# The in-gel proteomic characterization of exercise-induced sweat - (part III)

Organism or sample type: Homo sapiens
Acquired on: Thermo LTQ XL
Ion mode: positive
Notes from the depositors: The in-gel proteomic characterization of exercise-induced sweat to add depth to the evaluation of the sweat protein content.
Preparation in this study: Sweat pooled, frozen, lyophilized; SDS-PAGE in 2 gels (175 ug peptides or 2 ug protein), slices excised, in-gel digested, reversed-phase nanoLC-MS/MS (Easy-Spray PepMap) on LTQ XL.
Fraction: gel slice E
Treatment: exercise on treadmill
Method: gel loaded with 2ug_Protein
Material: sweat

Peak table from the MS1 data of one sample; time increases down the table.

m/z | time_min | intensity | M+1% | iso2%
1003.794 | 44.89 | 6.4e4 | - | -
1457.630 | 44.89 | 6.1e4 | - | -
799.047 | 44.89 | 5.9e4 | - | -
1009.546 | 44.89 | 5.3e4 | - | -
931.647 | 44.89 | 4.7e4 | - | -
1121.570 | 44.89 | 4.0e4 | - | -
1017.040 | 44.89 | 3.1e4 | - | -
1190.068 | 44.89 | 3.0e4 | - | -
931.483 | 44.99 | 1.4e5 | - | -
1466.251 | 44.99 | 1.3e5 | - | -
921.811 | 44.99 | 7.3e4 | - | -
1395.223 | 44.99 | 6.9e4 | - | -
923.479 | 44.99 | 6.1e4 | - | -
903.466 | 44.99 | 5.2e4 | - | -
926.978 | 44.99 | 4.6e4 | - | -
1463.050 | 45.11 | 1.3e5 | - | -
1463.249 | 45.11 | 1.1e5 | - | -
1830.813 | 45.11 | 9.3e4 | - | -
1831.065 | 45.11 | 8.5e4 | - | -
898.793 | 45.11 | 6.9e4 | - | -
1218.710 | 45.11 | 6.9e4 | - | -
1166.703 | 45.11 | 6.2e4 | - | -
1466.647 | 45.11 | 6.0e4 | - | -
797.989 | 45.11 | 4.0e4 | - | -
1468.850 | 45.23 | 5.6e4 | - | -
898.124 | 45.34 | 4.7e4 | - | -
747.382 | 45.46 | 1.0e5 | - | -
797.704 | 45.46 | 6.3e4 | - | -
748.050 | 45.46 | 4.7e4 | - | -
805.740 | 45.58 | 1.1e5 | - | -
1157.300 | 45.58 | 1.1e5 | - | -
1067.152 | 45.58 | 8.2e4 | - | -
1067.352 | 45.58 | 8.0e4 | - | -
928.650 | 45.71 | 2.4e5 | - | -
1256.734 | 45.71 | 2.2e5 | 39 | -
1297.753 | 45.71 | 2.1e5 | - | -
1297.950 | 45.71 | 2.0e5 | - | -
1227.322 | 45.71 | 1.9e5 | 69 | -
1228.123 | 45.71 | 1.7e5 | - | -
928.817 | 45.71 | 1.3e5 | - | -
